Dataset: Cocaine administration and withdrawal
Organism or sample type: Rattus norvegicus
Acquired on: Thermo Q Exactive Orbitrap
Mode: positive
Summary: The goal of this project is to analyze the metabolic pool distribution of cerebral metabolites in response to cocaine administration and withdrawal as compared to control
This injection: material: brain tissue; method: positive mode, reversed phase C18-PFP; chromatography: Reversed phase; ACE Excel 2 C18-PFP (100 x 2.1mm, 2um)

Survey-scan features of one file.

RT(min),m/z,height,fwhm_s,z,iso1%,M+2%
2.74,529.9,4.1e4,2,-,-,-
2.74,430.5,3.9e4,3,-,-,-
2.74,766.9,3.7e4,4,1,62,-
2.74,553.4,3.4e4,7,-,-,-
2.74,711.9,3.3e4,3,-,-,-
2.74,865.5,8.7e4,2,-,-,-
2.74,700.0,6.3e4,3,-,-,-
2.74,947.5,6.2e4,4,1,46,-
2.74,152.2,5.3e4,4,-,-,-
2.74,555.2,5.2e4,2,-,-,-
2.74,892.3,5.0e4,2,1,60,20
2.74,662.4,4.9e4,2,-,-,-
2.74,693.6,3.8e4,2,-,-,-
2.74,724.1,3.7e4,6,-,-,-
2.74,697.1,3.3e4,3,-,-,-
2.75,648.0,7.2e4,4,-,-,-
2.75,837.0,6.9e4,4,-,-,-
2.75,536.1,6.2e4,6,-,-,-
2.75,527.2,5.4e4,3,1,50,-
2.75,672.8,5.3e4,2,-,-,-
2.75,866.1,3.9e4,3,-,-,-
2.75,267.2,3.9e4,9,-,-,-
2.75,694.5,3.6e4,3,1,55,-
2.75,407.3,3.4e4,6,-,-,-
2.75,576.9,3.2e4,2,-,-,-
2.75,896.0,3.1e4,3,1,54,-
2.75,669.3,3.1e4,3,-,-,-
2.75,882.0,3.0e4,2,-,-,-
2.76,658.1,6.4e4,4,-,-,-
2.76,717.1,5.6e4,2,-,-,-
2.76,544.2,4.5e4,2,-,-,-
2.76,618.4,4.3e4,5,-,-,-
2.76,554.3,4.2e4,3,-,-,-
2.76,518.4,3.1e4,3,-,-,-
2.76,667.3,3.0e4,3,-,-,-
2.76,936.8,3.0e4,4,-,-,-
2.76,815.5,4.9e4,5,1,57,-
2.76,653.6,3.6e4,2,-,-,-
2.76,334.2,3.0e4,4,-,-,-
2.77,495.6,9.0e4,3,-,-,-
2.77,332.1,4.7e4,3,-,-,-
2.77,660.5,4.6e4,4,1,47,-
2.77,496.1,3.7e4,3,-,-,-
2.77,593.2,3.5e4,2,-,-,-
2.78,238.2,1.0e5,2,-,-,-
2.78,660.2,4.6e4,4,1,47,-
2.78,240.2,3.4e4,2,-,-,-
2.78,323.2,8.7e4,2,-,-,-
2.78,301.3,5.9e4,3,-,-,-
2.78,161.1,5.5e4,4,-,-,-
2.78,105.1,3.6e4,61,-,-,-
2.78,627.6,3.3e4,4,1,62,-
2.79,591.6,1.1e5,2,-,-,-
2.79,178.1,9.0e4,2,-,-,-
2.79,743.7,5.4e4,4,1,45,-
2.79,683.4,4.7e4,3,1,65,-
2.79,825.3,3.8e4,3,-,-,-
2.79,179.2,3.2e4,6,-,-,-
2.80,751.0,9.5e4,2,-,-,-
2.80,742.9,8.9e4,2,1,39,27
2.80,619.8,8.7e4,2,-,-,-
2.80,898.2,6.1e4,2,-,-,-
2.80,257.2,4.9e4,3,-,-,-
2.80,321.2,4.8e4,3,-,-,-
2.80,604.6,4.0e4,4,-,-,-
2.80,983.7,3.3e4,3,-,-,-
2.80,640.8,3.2e4,5,-,-,-
2.80,928.0,3.0e4,5,-,-,-
2.80,563.7,1.3e5,4,-,-,-
2.80,755.6,6.4e4,2,-,-,-
2.80,531.7,6.2e4,3,-,-,-
2.80,212.1,5.9e4,2,-,-,-
2.80,780.7,5.8e4,2,-,-,-
2.80,371.1,5.8e4,3,-,-,-
2.80,753.2,5.4e4,2,-,-,-
2.80,643.1,4.5e4,2,-,-,-
2.80,393.3,3.9e4,2,-,-,-
2.80,837.4,3.8e4,8,-,-,-
2.80,745.4,3.6e4,3,1,58,-
2.80,603.5,3.4e4,4,-,-,-
2.80,665.9,3.3e4,6,-,-,-
2.80,980.7,3.1e4,4,-,-,-
2.81,652.3,9.3e4,5,-,-,-
2.81,803.6,9.2e4,2,1,38,-
2.81,563.3,5.7e4,4,-,-,-
2.81,792.4,4.3e4,7,-,-,-
2.81,574.9,4.0e4,3,-,-,-
2.81,451.1,3.6e4,3,-,-,-
2.82,727.3,1.4e5,2,-,-,-
2.82,149.1,9.5e4,8,-,-,-
2.82,492.1,7.9e4,2,-,-,-
2.82,545.7,7.2e4,2,-,-,-
2.82,869.5,4.6e4,3,-,-,-
2.82,741.5,4.3e4,2,-,-,-
2.82,194.1,4.1e4,10,-,-,-
2.82,454.3,4.1e4,4,1,37,-
2.82,486.2,3.5e4,3,-,-,-
2.82,697.6,3.4e4,7,-,-,-
2.82,909.0,3.1e4,4,-,-,-
2.82,340.3,5.8e4,3,-,-,-
